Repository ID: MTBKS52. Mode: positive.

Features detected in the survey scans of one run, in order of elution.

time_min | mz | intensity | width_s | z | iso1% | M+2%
14.76 | 604.535 | 2.2e1 | 7 | - | - | -
14.76 | 639.074 | 1.6e1 | 5 | - | - | -
14.76 | 101.075 | 2.4e1 | 9 | - | - | -
14.76 | 536.488 | 1.9e1 | 12 | - | - | -
14.76 | 630.546 | 1.7e1 | 8 | - | - | -
14.76 | 117.967 | 8.7e0 | 8 | - | - | -
14.76 | 102.135 | 6.2e0 | 5 | - | - | -
14.77 | 518.443 | 1.9e1 | 4 | - | - | -
14.77 | 648.618 | 1.9e1 | 3 | - | - | -
14.78 | 534.472 | 2.8e1 | 8 | - | - | -
14.78 | 522.475 | 2.4e1 | 4 | - | - | -
14.78 | 621.578 | 1.2e1 | 4 | - | - | -
14.78 | 575.469 | 1.2e1 | 2 | - | - | -
14.78 | 623.602 | 1.1e1 | 5 | - | - | -
14.78 | 521.460 | 1.1e1 | 3 | - | - | -
14.78 | 490.437 | 8.1e0 | 5 | - | - | -
14.79 | 311.242 | 4.8e1 | 5 | - | - | -
14.79 | 512.491 | 2.0e1 | 8 | - | - | -
14.80 | 524.487 | 2.5e1 | 5 | - | - | -
14.80 | 633.537 | 1.3e1 | 5 | - | - | -
14.81 | 546.466 | 2.4e1 | 6 | - | - | -
14.81 | 562.494 | 1.9e1 | 5 | - | - | -
14.81 | 313.899 | 1.5e1 | 4 | - | - | -
14.81 | 484.450 | 1.4e1 | 8 | - | - | -
14.81 | 158.961 | 1.3e1 | 3 | - | - | -
14.81 | 656.569 | 1.1e1 | 7 | - | - | -
14.82 | 564.505 | 2.2e1 | 4 | - | - | -
14.82 | 624.603 | 1.7e1 | 4 | - | - | -
14.82 | 586.480 | 1.3e1 | 5 | - | - | -
14.82 | 618.552 | 2.4e1 | 10 | - | - | -
14.82 | 523.455 | 1.6e1 | 7 | - | - | -
14.83 | 622.586 | 2.5e1 | 6 | - | - | -
14.83 | 607.554 | 1.2e1 | 6 | - | - | -
14.83 | 593.566 | 1.2e1 | 5 | - | - | -
14.83 | 542.532 | 1.0e1 | 5 | - | - | -
14.84 | 634.579 | 2.3e1 | 5 | - | - | -
14.84 | 636.594 | 2.1e1 | 9 | - | - | -
14.84 | 691.413 | 1.4e1 | 4 | - | - | -
14.84 | 454.422 | 1.3e1 | 4 | - | - | -
14.84 | 631.564 | 1.1e1 | 4 | - | - | -
14.84 | 577.497 | 1.0e1 | 7 | - | - | -
14.84 | 639.592 | 7.1e0 | 5 | - | - | -
14.85 | 550.496 | 3.3e1 | 8 | - | - | -
14.85 | 561.480 | 1.5e1 | 4 | - | - | -
14.85 | 156.986 | 1.2e1 | 4 | - | - | -
14.85 | 452.388 | 9.2e0 | 3 | - | - | -
14.85 | 137.967 | 8.1e0 | 5 | - | - | -
14.85 | 928.175 | 7.1e0 | 3 | - | - | -
14.86 | 508.449 | 3.0e1 | 10 | - | - | -
14.86 | 606.556 | 2.7e1 | 21 | - | - | -
14.86 | 495.450 | 1.6e1 | 3 | - | - | -
14.86 | 511.479 | 1.3e1 | 4 | - | - | -
14.86 | 573.453 | 1.3e1 | 5 | - | - | -
14.87 | 282.268 | 3.2e1 | 5 | - | - | -
14.87 | 568.545 | 2.7e1 | 9 | - | - | -
14.87 | 492.429 | 2.0e1 | 7 | - | - | -
14.87 | 571.444 | 1.5e1 | 15 | - | - | -
14.87 | 688.635 | 1.3e1 | 7 | - | - | -
14.87 | 457.290 | 9.1e0 | 4 | - | - | -
14.87 | 102.132 | 8.9e0 | 6 | - | - | -
14.88 | 245.875 | 3.6e1 | 3 | - | - | -
14.88 | 648.583 | 2.6e1 | 6 | - | - | -
14.88 | 605.525 | 1.5e1 | 5 | - | - | -
14.88 | 700.615 | 7.9e0 | 5 | - | - | -
14.89 | 522.470 | 2.7e1 | 3 | - | - | -
14.89 | 117.962 | 1.5e1 | 6 | - | - | -
14.89 | 647.567 | 1.4e1 | 3 | - | - | -
14.89 | 625.589 | 1.1e1 | 7 | - | - | -
14.90 | 588.490 | 2.0e1 | 4 | - | - | -
14.90 | 662.597 | 1.8e1 | 4 | - | - | -
14.90 | 497.452 | 1.4e1 | 8 | - | - | -
14.90 | 541.528 | 1.3e1 | 6 | - | - | -
14.90 | 765.398 | 1.0e1 | 5 | - | - | -
14.90 | 113.519 | 1.0e1 | 5 | - | - | -
14.91 | 546.461 | 2.9e1 | 5 | - | - | -
14.91 | 480.422 | 2.1e1 | 6 | - | - | -
14.91 | 582.562 | 1.5e1 | 6 | - | - | -
14.91 | 541.506 | 1.3e1 | 5 | - | - | -
14.91 | 413.255 | 1.2e1 | 4 | - | - | -
14.91 | 556.545 | 1.0e1 | 5 | - | - | -
14.91 | 472.448 | 8.1e0 | 5 | - | - | -
14.92 | 621.560 | 1.9e1 | 4 | - | - | -
14.92 | 468.421 | 1.8e1 | 5 | - | - | -
14.92 | 526.503 | 1.8e1 | 4 | - | - | -
14.92 | 555.524 | 1.0e1 | 5 | - | - | -
14.93 | 562.500 | 3.4e1 | 8 | 1 | 44 | -
14.93 | 552.509 | 3.0e1 | 11 | - | - | -
14.93 | 158.967 | 1.7e1 | 6 | - | - | -
14.93 | 690.635 | 1.4e1 | 5 | - | - | -
14.93 | 673.590 | 1.3e1 | 5 | - | - | -
14.93 | 574.496 | 2.5e1 | 5 | - | - | -
14.93 | 302.970 | 1.9e1 | 7 | - | - | -
14.93 | 586.505 | 1.4e1 | 7 | - | - | -
14.93 | 456.425 | 1.2e1 | 4 | - | - | -
14.93 | 188.977 | 1.1e1 | 4 | - | - | -
14.94 | 536.482 | 3.2e1 | 3 | - | - | -
14.94 | 616.543 | 2.0e1 | 12 | - | - | -
14.94 | 678.651 | 1.6e1 | 6 | - | - | -
14.94 | 628.523 | 1.5e1 | 3 | - | - | -
14.94 | 823.454 | 9.0e0 | 3 | - | - | -
14.95 | 597.565 | 2.2e1 | 4 | - | - | -
14.95 | 565.507 | 1.5e1 | 5 | - | - | -
14.95 | 478.416 | 1.5e1 | 6 | - | - | -
14.95 | 609.559 | 1.4e1 | 6 | - | - | -
14.95 | 603.519 | 1.1e1 | 3 | - | - | -
14.96 | 596.573 | 3.0e1 | 4 | - | - | -
14.96 | 578.520 | 2.9e1 | 6 | - | - | -
14.96 | 539.166 | 2.3e1 | 6 | - | - | -
14.97 | 592.539 | 3.4e1 | 5 | - | - | -
14.97 | 505.211 | 3.1e1 | 5 | - | - | -
14.97 | 548.471 | 2.9e1 | 6 | - | - | -
14.97 | 100.963 | 1.8e1 | 4 | - | - | -
14.97 | 577.497 | 1.7e1 | 5 | - | - | -
14.97 | 674.604 | 1.7e1 | 4 | - | - | -
14.97 | 533.456 | 1.1e1 | 5 | - | - | -
14.97 | 640.637 | 1.0e1 | 4 | - | - | -
14.97 | 215.125 | 7.1e0 | 6 | - | - | -
14.98 | 538.502 | 3.2e1 | 7 | - | - | -
14.98 | 540.509 | 2.1e1 | 5 | - | - | -
14.98 | 498.474 | 1.9e1 | 3 | - | - | -
14.98 | 137.966 | 1.2e1 | 5 | - | - | -
14.98 | 245.874 | 4.6e1 | 8 | - | - | -
14.98 | 620.568 | 2.8e1 | 11 | - | - | -
14.98 | 138.981 | 2.4e1 | 9 | - | - | -
14.98 | 561.481 | 1.8e1 | 9 | - | - | -
14.98 | 539.487 | 1.7e1 | 8 | - | - | -
14.98 | 649.600 | 1.5e1 | 4 | - | - | -
14.98 | 102.133 | 1.5e1 | 11 | - | - | -
14.98 | 167.987 | 1.3e1 | 10 | - | - | -
14.99 | 494.436 | 2.4e1 | 5 | - | - | -
14.99 | 492.432 | 1.9e1 | 5 | - | - | -
14.99 | 146.983 | 1.7e1 | 3 | - | - | -
14.99 | 570.444 | 1.1e1 | 4 | - | - | -
14.99 | 703.658 | 6.1e0 | 3 | - | - | -
15.00 | 524.479 | 3.7e1 | 12 | - | - | -
15.00 | 602.536 | 2.1e1 | 4 | - | - | -
15.00 | 453.759 | 2.0e1 | 6 | - | - | -
15.00 | 616.531 | 1.7e1 | 5 | - | - | -
15.00 | 354.908 | 1.0e1 | 4 | - | - | -
15.00 | 481.420 | 1.0e1 | 4 | - | - | -
15.00 | 689.088 | 7.1e0 | 4 | - | - | -
15.01 | 566.524 | 4.5e1 | 16 | - | - | -
15.01 | 512.476 | 2.8e1 | 3 | - | - | -
15.01 | 286.893 | 2.0e1 | 5 | - | - | -
15.01 | 117.962 | 2.0e1 | 3 | - | - | -
15.01 | 678.635 | 1.8e1 | 7 | - | - | -
15.01 | 661.603 | 1.6e1 | 3 | - | - | -
15.01 | 631.562 | 1.6e1 | 3 | - | - | -
15.01 | 666.643 | 1.6e1 | 3 | - | - | -
15.01 | 591.517 | 1.4e1 | 4 | - | - | -
15.01 | 427.233 | 1.3e1 | 6 | - | - | -
15.01 | 313.903 | 1.1e1 | 5 | - | - | -
15.02 | 546.458 | 3.2e1 | 3 | 1 | 55 | -
15.02 | 692.667 | 1.4e1 | 2 | - | - | -
15.02 | 667.609 | 9.4e0 | 5 | - | - | -
15.03 | 548.482 | 4.2e1 | 13 | - | - | -
15.03 | 223.984 | 3.5e1 | 13 | - | - | -
15.03 | 508.454 | 3.3e1 | 6 | - | - | -
15.03 | 646.578 | 2.5e1 | 3 | - | - | -
15.03 | 484.463 | 2.3e1 | 9 | - | - | -
15.03 | 467.258 | 2.1e1 | 7 | - | - | -
15.03 | 623.579 | 1.7e1 | 5 | - | - | -
15.03 | 185.989 | 1.4e1 | 4 | - | - | -
15.04 | 532.454 | 3.4e1 | 6 | - | - | -
15.04 | 636.612 | 2.9e1 | 5 | - | - | -
15.04 | 659.564 | 2.0e1 | 4 | - | - | -
15.04 | 537.492 | 1.9e1 | 3 | - | - | -
15.04 | 468.438 | 1.9e1 | 4 | - | - | -
15.04 | 542.430 | 1.5e1 | 3 | - | - | -
15.04 | 534.478 | 3.0e1 | 4 | - | - | -
15.04 | 549.474 | 2.4e1 | 3 | - | - | -
15.04 | 504.420 | 1.9e1 | 4 | - | - | -
15.04 | 665.623 | 1.8e1 | 6 | - | - | -
15.04 | 700.648 | 1.0e1 | 6 | - | - | -
15.04 | 718.665 | 9.1e0 | 10 | - | - | -
15.05 | 165.989 | 3.9e1 | 5 | - | - | -
15.05 | 606.556 | 3.5e1 | 5 | - | - | -
15.05 | 560.478 | 3.2e1 | 4 | - | - | -
15.05 | 614.519 | 1.5e1 | 3 | - | - | -
15.05 | 124.971 | 1.5e1 | 2 | - | - | -
15.05 | 633.587 | 1.3e1 | 4 | - | - | -
15.06 | 592.549 | 3.1e1 | 4 | - | - | -
15.06 | 588.510 | 2.9e1 | 4 | - | - | -
15.06 | 604.539 | 2.8e1 | 4 | - | - | -
15.06 | 241.880 | 2.1e1 | 8 | - | - | -
15.06 | 553.505 | 1.8e1 | 3 | - | - | -
15.06 | 527.499 | 1.3e1 | 5 | - | - | -
15.06 | 631.533 | 1.3e1 | 4 | - | - | -
15.07 | 560.469 | 3.6e1 | 10 | - | - | -
15.07 | 494.448 | 2.8e1 | 5 | - | - | -
15.07 | 577.507 | 2.0e1 | 4 | - | - | -
15.07 | 575.495 | 1.9e1 | 6 | - | - | -
15.07 | 113.521 | 1.7e1 | 8 | - | - | -
15.07 | 670.591 | 1.6e1 | 4 | - | - | -
15.07 | 505.224 | 1.6e1 | 2 | - | - | -
15.07 | 603.533 | 1.6e1 | 8 | - | - | -
15.07 | 167.990 | 1.5e1 | 5 | - | - | -
15.07 | 103.962 | 1.3e1 | 13 | - | - | -
15.07 | 102.099 | 9.3e0 | 5 | - | - | -
15.08 | 101.015 | 4.1e1 | 30 | - | - | -
15.08 | 618.559 | 3.4e1 | 6 | - | - | -
15.08 | 568.526 | 2.9e1 | 5 | - | - | -
15.08 | 582.547 | 2.7e1 | 7 | - | - | -
15.08 | 632.566 | 2.5e1 | 4 | - | - | -
15.08 | 927.141 | 1.3e1 | 6 | - | - | -
15.08 | 454.413 | 1.2e1 | 5 | - | - | -
15.08 | 102.511 | 1.1e1 | 5 | - | - | -
15.09 | 117.967 | 2.9e1 | 16 | - | - | -
15.09 | 558.464 | 2.4e1 | 6 | - | - | -
15.09 | 664.616 | 2.0e1 | 3 | - | - | -
15.09 | 672.589 | 1.9e1 | 4 | - | - | -
15.09 | 111.888 | 9.1e0 | 4 | - | - | -
15.09 | 284.901 | 5.1e1 | 8 | - | - | -
15.09 | 564.507 | 3.9e1 | 13 | - | - | -
15.09 | 110.022 | 2.7e1 | 29 | - | - | -
15.09 | 660.603 | 2.6e1 | 3 | - | - | -
15.09 | 146.982 | 2.2e1 | 3 | - | - | -
15.09 | 544.445 | 1.5e1 | 3 | - | - | -
15.09 | 354.916 | 7.1e0 | 6 | - | - | -
15.10 | 138.983 | 3.1e1 | 14 | - | - | -
15.10 | 506.432 | 3.1e1 | 2 | - | - | -
15.10 | 549.481 | 2.2e1 | 4 | - | - | -
15.10 | 543.166 | 1.9e1 | 4 | - | - | -
15.10 | 523.466 | 1.9e1 | 5 | - | - | -
15.10 | 131.533 | 1.0e1 | 3 | - | - | -
15.11 | 554.399 | 3.4e1 | 9 | - | - | -
15.11 | 620.573 | 3.1e1 | 4 | - | - | -
15.11 | 114.019 | 2.9e1 | 41 | - | - | -
15.11 | 468.432 | 1.8e1 | 5 | - | - | -
15.11 | 500.478 | 1.5e1 | 4 | - | - | -
15.11 | 504.428 | 1.2e1 | 4 | - | - | -
15.11 | 528.530 | 9.9e0 | 5 | - | - | -
15.11 | 109.524 | 9.1e0 | 11 | - | - | -
15.11 | 540.157 | 9.1e0 | 4 | - | - | -
15.11 | 716.156 | 8.1e0 | 4 | - | - | -
15.12 | 559.341 | 3.7e1 | 5 | - | - | -
15.12 | 546.470 | 3.4e1 | 10 | - | - | -
15.12 | 624.599 | 3.2e1 | 5 | - | - | -
15.12 | 314.263 | 2.5e1 | 8 | - | - | -
15.12 | 498.473 | 2.3e1 | 5 | - | - | -
15.12 | 509.459 | 1.5e1 | 4 | - | - | -
15.12 | 182.190 | 1.0e1 | 5 | - | - | -
15.13 | 145.957 | 5.9e1 | 31 | - | - | -
15.13 | 510.480 | 3.7e1 | 4 | - | - | -
15.13 | 482.433 | 2.6e1 | 3 | - | - | -
15.13 | 480.418 | 2.3e1 | 8 | - | - | -
15.13 | 413.248 | 1.8e1 | 4 | - | - | -
15.13 | 124.967 | 1.5e1 | 8 | - | - | -
15.14 | 646.584 | 3.6e1 | 8 | - | - | -
15.14 | 441.271 | 1.1e1 | 3 | - | - | -
15.15 | 496.453 | 4.3e1 | 13 | - | - | -
15.15 | 563.489 | 2.9e1 | 4 | - | - | -
15.15 | 146.977 | 2.5e1 | 5 | - | - | -
15.15 | 113.970 | 1.9e1 | 7 | - | - | -
15.15 | 187.984 | 1.1e1 | 3 | - | - | -
15.15 | 550.492 | 5.6e1 | 16 | 1 | 48 | -
15.15 | 541.172 | 4.7e1 | 4 | - | - | -
15.15 | 674.606 | 2.7e1 | 8 | - | - | -
15.15 | 125.975 | 1.6e1 | 4 | - | - | -
15.15 | 207.017 | 1.0e1 | 5 | - | - | -
15.16 | 101.512 | 4.3e1 | 40 | - | - | -
15.16 | 610.575 | 3.5e1 | 7 | - | - | -
15.16 | 618.548 | 3.3e1 | 4 | 1 | 61 | -
15.16 | 579.538 | 2.1e1 | 4 | - | - | -
15.16 | 621.578 | 1.8e1 | 7 | - | - | -
15.16 | 102.130 | 1.0e1 | 3 | - | - | -
15.16 | 428.405 | 6.1e0 | 7 | - | - | -
15.17 | 522.464 | 5.5e1 | 21 | - | - | -
15.17 | 508.244 | 4.2e1 | 4 | - | - | -
15.17 | 554.521 | 4.1e1 | 11 | - | - | -
15.17 | 494.776 | 2.4e1 | 6 | - | - | -
15.17 | 506.442 | 2.3e1 | 5 | - | - | -
15.17 | 492.415 | 2.0e1 | 3 | - | - | -
15.17 | 381.202 | 1.0e1 | 4 | - | - | -
15.18 | 576.510 | 3.9e1 | 16 | - | - | -
15.18 | 560.484 | 3.8e1 | 6 | - | - | -
15.18 | 453.759 | 2.6e1 | 5 | - | - | -
15.18 | 589.506 | 1.9e1 | 5 | - | - | -
15.18 | 709.658 | 1.0e1 | 5 | - | - | -
15.18 | 673.597 | 1.0e1 | 7 | - | - | -
15.19 | 635.572 | 2.6e1 | 7 | - | - | -
15.19 | 539.492 | 2.1e1 | 6 | - | - | -
15.19 | 657.570 | 1.9e1 | 4 | - | - | -
15.19 | 497.454 | 1.5e1 | 5 | - | - | -
15.19 | 188.980 | 1.3e1 | 4 | - | - | -
15.20 | 564.513 | 4.8e1 | 9 | - | - | -
15.20 | 165.989 | 4.8e1 | 3 | - | - | -
15.20 | 650.603 | 3.2e1 | 8 | - | - | -
15.20 | 532.460 | 2.7e1 | 5 | - | - | -
15.20 | 584.557 | 1.6e1 | 3 | - | - | -
15.20 | 511.357 | 1.2e1 | 4 | - | - | -
15.20 | 538.502 | 4.8e1 | 3 | - | - | -
15.20 | 608.565 | 4.4e1 | 11 | - | - | -
15.20 | 512.483 | 3.8e1 | 10 | - | - | -
15.20 | 616.524 | 3.1e1 | 3 | - | - | -
15.20 | 602.525 | 2.6e1 | 5 | - | - | -
15.20 | 601.499 | 1.8e1 | 4 | - | - | -
15.21 | 541.163 | 4.9e1 | 4 | - | - | -
15.21 | 520.455 | 4.0e1 | 23 | - | - | -
15.21 | 590.520 | 3.9e1 | 17 | - | - | -
15.21 | 413.258 | 3.1e1 | 11 | - | - | -
15.21 | 117.963 | 2.8e1 | 3 | - | - | -
15.21 | 649.594 | 2.6e1 | 7 | - | - | -
15.21 | 678.636 | 2.2e1 | 7 | - | - | -
15.21 | 137.966 | 1.6e1 | 10 | - | - | -
15.21 | 468.423 | 1.4e1 | 6 | - | - | -
15.22 | 566.520 | 5.3e1 | 4 | 1 | 42 | -
15.22 | 620.564 | 3.9e1 | 5 | - | - | -
15.22 | 526.495 | 3.8e1 | 13 | - | - | -
15.22 | 553.516 | 2.2e1 | 4 | - | - | -
15.22 | 511.462 | 1.9e1 | 4 | - | - | -
15.22 | 313.880 | 1.6e1 | 4 | - | - | -
15.22 | 673.597 | 1.0e1 | 7 | - | - | -
15.23 | 588.511 | 3.8e1 | 12 | - | - | -
15.23 | 453.765 | 2.7e1 | 5 | - | - | -
15.23 | 369.281 | 1.6e1 | 6 | - | - | -
15.23 | 224.986 | 1.1e1 | 6 | - | - | -
15.23 | 713.596 | 9.0e0 | 5 | - | - | -
15.23 | 485.465 | 7.8e0 | 3 | - | - | -
15.24 | 636.592 | 4.3e1 | 12 | - | - | -
15.24 | 165.993 | 4.2e1 | 11 | - | - | -
15.24 | 572.476 | 2.7e1 | 8 | - | - | -
15.24 | 605.552 | 1.9e1 | 7 | - | - | -
15.24 | 663.610 | 1.8e1 | 3 | - | - | -
15.24 | 500.487 | 1.8e1 | 5 | - | - | -
15.24 | 456.437 | 1.6e1 | 3 | - | - | -
15.24 | 668.564 | 1.6e1 | 4 | - | - | -
15.24 | 639.611 | 1.2e1 | 3 | - | - | -
15.24 | 582.177 | 1.0e1 | 4 | - | - | -
15.25 | 144.985 | 5.3e1 | 13 | - | - | -
15.25 | 535.464 | 3.1e1 | 13 | - | - | -
15.25 | 645.567 | 2.4e1 | 3 | - | - | -
15.25 | 558.464 | 2.3e1 | 5 | - | - | -
15.25 | 669.558 | 1.5e1 | 5 | - | - | -
15.25 | 672.571 | 1.4e1 | 5 | - | - | -
15.25 | 136.027 | 1.1e1 | 2 | - | - | -
15.26 | 532.446 | 3.0e1 | 14 | - | - | -
15.26 | 554.393 | 1.5e1 | 5 | - | - | -
15.26 | 229.141 | 1.4e1 | 4 | - | - | -
15.26 | 124.965 | 1.3e1 | 4 | - | - | -
15.26 | 550.500 | 5.8e1 | 8 | - | - | -
15.26 | 624.589 | 4.1e1 | 9 | 1 | 44 | -
15.26 | 648.600 | 4.1e1 | 13 | - | - | -
15.26 | 549.476 | 3.0e1 | 7 | - | - | -
15.26 | 138.980 | 2.9e1 | 6 | - | - | -
15.26 | 628.526 | 2.7e1 | 7 | - | - | -
15.26 | 647.562 | 2.3e1 | 4 | - | - | -
15.27 | 536.486 | 5.2e1 | 9 | - | - | -
15.27 | 592.535 | 5.1e1 | 5 | - | - | -
15.27 | 540.514 | 4.8e1 | 14 | - | - | -
15.27 | 146.987 | 2.6e1 | 4 | - | - | -
15.27 | 621.571 | 2.5e1 | 6 | - | - | -
15.27 | 637.579 | 2.1e1 | 5 | - | - | -
15.27 | 244.877 | 1.6e1 | 3 | - | - | -
15.27 | 743.423 | 9.6e0 | 4 | - | - | -
15.28 | 144.983 | 4.9e1 | 3 | - | - | -
15.28 | 548.481 | 4.8e1 | 4 | - | - | -
15.28 | 534.473 | 4.6e1 | 12 | - | - | -
15.28 | 616.532 | 3.4e1 | 7 | - | - | -
15.28 | 577.516 | 2.9e1 | 6 | - | - | -
15.28 | 100.963 | 2.5e1 | 8 | - | - | -
15.28 | 642.546 | 2.3e1 | 4 | - | - | -
15.28 | 640.567 | 2.1e1 | 5 | - | - | -
15.28 | 338.326 | 1.9e1 | 3 | - | - | -
15.29 | 562.485 | 5.5e1 | 4 | - | - | -
15.29 | 560.473 | 4.6e1 | 6 | - | - | -
15.29 | 676.623 | 3.3e1 | 8 | - | - | -
15.29 | 241.886 | 1.7e1 | 10 | - | - | -
15.29 | 504.429 | 1.6e1 | 7 | - | - | -
15.29 | 659.592 | 1.5e1 | 8 | - | - | -
15.30 | 595.563 | 2.1e1 | 6 | - | - | -
15.30 | 103.961 | 1.8e1 | 10 | - | - | -
15.30 | 185.983 | 1.3e1 | 5 | - | - | -
15.30 | 734.661 | 1.2e1 | 2 | - | - | -
15.31 | 594.551 | 5.4e1 | 7 | - | - | -
15.31 | 600.507 | 3.1e1 | 4 | - | - | -
15.31 | 664.627 | 3.0e1 | 14 | - | - | -
15.31 | 661.596 | 2.2e1 | 3 | - | - | -
15.31 | 716.646 | 1.7e1 | 8 | - | - | -
15.31 | 928.152 | 1.3e1 | 4 | - | - | -
15.31 | 510.460 | 4.9e1 | 5 | - | - | -
15.31 | 703.627 | 1.4e1 | 5 | - | - | -
15.31 | 285.903 | 1.0e1 | 5 | - | - | -
15.32 | 562.495 | 5.7e1 | 5 | - | - | -
15.32 | 496.453 | 4.6e1 | 22 | - | - | -
15.32 | 574.492 | 4.2e1 | 8 | - | - | -
15.32 | 567.519 | 2.8e1 | 4 | - | - | -
15.32 | 480.431 | 2.5e1 | 4 | - | - | -
15.32 | 101.968 | 1.9e1 | 8 | - | - | -
15.32 | 492.422 | 1.7e1 | 7 | - | - | -
15.32 | 716.126 | 1.2e1 | 5 | - | - | -
15.33 | 245.874 | 4.8e1 | 20 | - | - | -
15.33 | 614.516 | 2.6e1 | 7 | - | - | -
15.33 | 542.525 | 2.5e1 | 4 | - | - | -
15.33 | 456.424 | 1.8e1 | 7 | - | - | -
15.33 | 136.025 | 1.6e1 | 3 | - | - | -
15.33 | 215.122 | 1.0e1 | 4 | - | - | -
15.34 | 610.570 | 4.0e1 | 9 | - | - | -
15.34 | 559.340 | 2.4e1 | 5 | - | - | -
15.34 | 450.358 | 2.2e1 | 3 | - | - | -
